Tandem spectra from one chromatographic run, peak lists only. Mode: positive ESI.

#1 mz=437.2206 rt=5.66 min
109.0201  6522
123.0800  6235
125.0885  9566
139.1310  8846
140.9586  7393
157.0595  6522
161.0856  8846
207.9282  8551
219.1029  6522
223.0563  7103
234.1225  6960
249.9670  8551
250.0960  6960
251.1326  7250
261.9508  10000
277.1594  7971
294.8667  9566
305.1399  7393
306.3544  6812
308.8535  7103
321.1236  8118
321.2056  7684
322.9987  7684
334.8734  6235
336.2478  6522
338.8218  7831
343.0441  7250
363.2603  7103
376.3525  6669
378.8315  7393
379.2577  6960
380.2816  7537
391.1118  8412
391.2535  7103
435.2264  8265
435.2721  7250

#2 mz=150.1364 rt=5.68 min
79.0150  294
92.0478  244
94.0714  266
105.0669  283
107.0724  378
107.0880  388
108.0809  305
115.0516  233
117.0574  333
118.0624  283
119.0659  378
120.0816  2380
121.0222  266
121.0842  594
122.0930  372
128.9826  300
132.0794  516
133.0854  316
134.0968  6787
134.8938  322
135.1036  10000
136.1058  1571
136.1356  305
140.0316  322

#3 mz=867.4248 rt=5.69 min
123.9405  936
135.0603  707
163.1459  1078
243.9375  919
291.0972  707
308.2071  883
320.1652  831
333.2296  724
337.1647  636
437.1927  1643
438.1989  954
439.1925  671
450.2923  618
453.1704  10000
454.1690  3357
455.1625  813
455.7791  848
456.1719  813
464.2734  707
509.2903  671
534.2781  724
544.7900  636
574.8293  919
590.7606  707
622.8194  671
622.8691  848
650.7505  742
683.7729  795
700.0007  813
709.7068  707
726.9511  1060
744.7120  671
756.0897  689
769.0044  1183
790.8018  813
802.0401  795

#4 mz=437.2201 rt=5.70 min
149.1529  5410
152.0201  8115
157.0221  8350
157.0595  7177
221.1137  5059
249.0680  7295
251.1358  6352
253.8903  5292
255.9143  8115
261.0819  5528
263.1537  6117
265.1980  6352
291.1513  4941
291.1853  5763
295.1565  5763
295.1996  5410
297.3611  7413
299.8544  6117
303.1183  10000
304.1256  5999
305.1226  5645
311.1452  6470
321.0987  5059
329.2450  6470
335.9560  5763
347.2332  6235
350.8658  5763
351.0373  6942
353.0612  5410
364.8325  5059
373.2270  7059
377.2296  6117
378.8741  6235
379.1299  5999
394.8519  9175
435.3054  5528

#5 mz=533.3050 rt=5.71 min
159.1189  4761
177.1243  7618
194.9361  5715
195.9830  4761
203.0584  5118
219.0912  10000
225.1149  8333
249.1151  5476
263.1666  5715
277.1363  5476
285.0742  8688
299.0107  6785
301.8428  5237
305.1427  5597
311.1207  6667
323.1812  7140
323.8577  5237
330.1738  6667
334.0909  5000
336.8941  6548
337.1498  4403
340.8140  5358
345.1225  6903
359.0736  6785
364.0574  7500
366.0423  6667
371.8528  4761
378.1965  6903
385.1796  4642
389.1268  5118
405.1769  4882
416.8329  6785
448.4285  4642
455.3158  6306
475.2349  7737
477.3181  4761

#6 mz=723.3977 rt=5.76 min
127.1087  6151
151.1134  6151
173.0792  9532
192.9357  8611
263.1503  9074
265.1039  5535
323.1881  6920
328.7178  5692
331.0746  7383
335.2521  10000
342.2224  8611
392.1711  7383
408.2229  6461
409.1402  6304
437.1909  7842
437.2381  4766
449.2462  6920
454.7933  8152
481.8549  8305
525.7965  6461
526.1388  7230
539.2571  4924
549.2316  9532
552.7148  6461
554.3067  5998
561.3102  7536
561.9752  5076
576.8344  4924
610.6850  5076
619.7728  4766
653.3873  6614
664.1652  6461
677.7331  7230
689.6967  6767
721.4178  4766
721.4659  6151

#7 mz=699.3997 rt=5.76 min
106.0749  10000
158.9632  5236
159.1163  6665
171.1185  7737
173.1315  5236
175.1064  5236
189.1534  5236
190.1318  7141
209.1208  6069
211.1431  5593
226.9490  6546
243.1701  4762
243.2073  6189
257.2289  8333
263.1310  4881
267.2150  5593
350.9514  6308
354.0977  6903
356.9007  5593
393.2122  5831
401.3081  5236
411.2564  4524
445.1765  4643
468.8467  5593
473.3000  5593
481.1954  5593
490.7816  4643
495.2448  7022
516.1844  7975
537.2996  5117
538.3148  5831
569.1218  5117
589.6913  5236
621.8157  4643
623.3353  5117
697.3118  5000

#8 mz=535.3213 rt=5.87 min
104.1074  7758
125.0997  4308
132.1016  10000
133.1089  5258
155.1103  3618
178.1084  8962
225.0673  5258
234.1348  5517
250.1718  3618
274.8815  3791
280.1596  5687
293.0290  3448
293.2300  3706
321.2558  5687
334.8372  3533
338.9430  4827
343.1291  4050
373.2441  3964
377.8137  3533
378.8821  4050
379.2386  4137
385.3751  4308
400.8263  3791
405.2622  3618
416.2320  4396
431.0475  4396
433.3272  4308
435.2018  5517
437.1803  4308
457.0035  4223
495.2143  3448
503.3253  3964
517.4020  3964
518.1312  4223
533.2654  7841
533.3647  4654

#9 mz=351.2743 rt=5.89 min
99.0810  2629
105.0733  3357
108.0934  2007
119.0809  3911
121.0981  2629
121.1275  2007
123.0759  2837
131.0834  2111
133.1019  5020
134.1069  1869
143.0840  2318
147.1180  6021
148.1172  2249
149.1329  2871
150.0539  2214
155.0610  1869
159.1177  3149
161.1333  10000
163.1433  2803
167.1512  1937
173.1298  3494
175.1780  2007
176.1487  2041
185.1388  1869
187.1482  2491
189.1621  1937
198.1290  2007
213.1629  3357
233.9008  2595
241.1949  3323
245.8720  2145
259.2079  3704
260.9410  2145
281.8615  1937
287.8808  1869
349.1873  2214

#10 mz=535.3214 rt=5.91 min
93.0665  2576
104.1060  10000
105.1037  2635
107.0921  4132
121.0967  3893
125.0976  3593
131.0841  3174
132.1037  6528
133.1061  4132
167.0713  2695
249.1060  2576
251.1266  2756
281.0999  2815
294.9675  2635
297.9212  3534
307.1914  3893
323.1386  2635
330.1706  3475
331.1115  3055
333.2043  3354
337.1101  2695
355.0877  3655
357.8532  3233
365.1143  3114
377.8488  2635
379.3784  2934
381.2841  4073
399.9067  3114
440.2027  5270
455.2781  3174
475.3381  2756
476.8188  3354
488.2991  3354
497.2318  2994
533.2772  4910
533.3118  4792

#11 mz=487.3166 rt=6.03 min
104.1063  5054
163.1458  4301
185.0419  5592
197.0796  10000
205.0257  6130
214.0538  6020
225.0434  5913
236.1368  5699
247.0964  5375
252.9147  6237
253.1363  6020
279.1569  4194
282.9179  5806
293.2096  4301
297.1486  4839
307.1912  4194
322.0660  5806
322.9238  4408
324.9010  4408
326.2044  4515
327.1109  5485
344.8862  6986
350.8661  6879
370.8750  4946
372.4097  5913
375.2417  6130
376.8627  4946
386.8377  4729
389.8615  6344
392.8576  5268
399.3455  4622
448.8461  5699
449.2552  4408
449.3016  4194
456.8419  4084
471.2938  4408

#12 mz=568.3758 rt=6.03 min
125.0049  998
150.1366  958
181.0839  1277
184.0726  10000
185.0764  798
189.0961  798
223.0594  839
226.9702  1198
227.9607  1198
237.1409  1138
251.0287  878
266.9154  759
282.9279  1277
283.1121  898
298.0962  978
302.9816  1377
311.1138  778
321.2487  1198
323.1062  739
326.8698  898
338.1667  1018
344.8936  759
345.1486  1078
367.2124  1018
391.2420  778
393.2680  1018
394.8482  1198
407.9862  1118
409.2051  1257
417.8210  1098
439.2300  1118
457.4674  1417
491.3600  978
494.3334  759
502.8388  1078
507.3007  878

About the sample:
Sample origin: Acropora yongei
Acquired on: maXis
Study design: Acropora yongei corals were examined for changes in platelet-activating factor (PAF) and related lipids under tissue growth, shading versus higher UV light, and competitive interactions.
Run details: extract: 70% methanol; material: coral tissue extract; method: C18 UPLC, positive ESI, maXis Q-TOF
Data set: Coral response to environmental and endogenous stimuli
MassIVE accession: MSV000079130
